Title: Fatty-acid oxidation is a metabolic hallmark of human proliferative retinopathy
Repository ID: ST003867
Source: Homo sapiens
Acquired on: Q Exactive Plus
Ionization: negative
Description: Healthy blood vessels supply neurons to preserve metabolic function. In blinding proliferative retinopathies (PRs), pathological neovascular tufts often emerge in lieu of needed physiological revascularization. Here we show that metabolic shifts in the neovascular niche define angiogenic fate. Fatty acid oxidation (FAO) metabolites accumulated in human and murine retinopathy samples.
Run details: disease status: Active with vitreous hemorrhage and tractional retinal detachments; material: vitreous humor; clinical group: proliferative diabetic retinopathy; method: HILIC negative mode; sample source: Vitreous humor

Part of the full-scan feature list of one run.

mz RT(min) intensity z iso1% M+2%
287.028 1.42 1.8e5 - - -
327.068 1.42 1.4e5 - - -
83.014 1.42 4.0e5 - - -
129.031 1.42 1.4e5 - - -
71.014 1.42 8.8e5 - - -
131.035 1.42 7.2e5 1 6 -
315.021 1.43 1.4e5 - - -
212.056 1.43 1.4e5 - - -
339.112 1.44 6.7e5 - - -
353.128 1.44 6.1e5 - - -
192.070 1.44 1.3e5 - - -
163.054 1.44 5.1e5 - - -
151.040 1.44 3.8e5 - - -
223.071 1.44 2.0e5 - - -
269.054 1.44 2.0e5 - - -
141.001 1.44 1.5e5 - - -
175.035 1.44 1.5e5 - - -
371.138 1.45 3.4e5 - - -
200.041 1.45 1.6e5 - - -
212.061 1.46 3.1e5 - - -
146.966 1.46 1.6e5 - - -
71.014 1.47 8.3e5 - - -
154.947 1.47 7.5e5 - - -
233.155 1.47 5.4e5 - - -
83.014 1.47 3.1e5 - - -
225.087 1.47 4.7e5 - - -
329.135 1.47 4.5e5 1 20 -
267.046 1.47 2.4e5 - - -
121.051 1.48 1.1e6 - - -
163.007 1.48 2.9e5 - - -
212.058 1.48 1.9e5 - - -
283.078 1.48 1.4e5 - - -
301.005 1.48 3.6e5 1 10 -
285.119 1.48 3.1e5 - - -
223.094 1.49 2.0e5 - - -
141.001 1.49 1.8e5 - - -
185.043 1.50 7.8e5 - - -
163.070 1.50 3.8e5 - - -
257.078 1.50 6.0e5 - - -
83.014 1.51 3.5e5 - - -
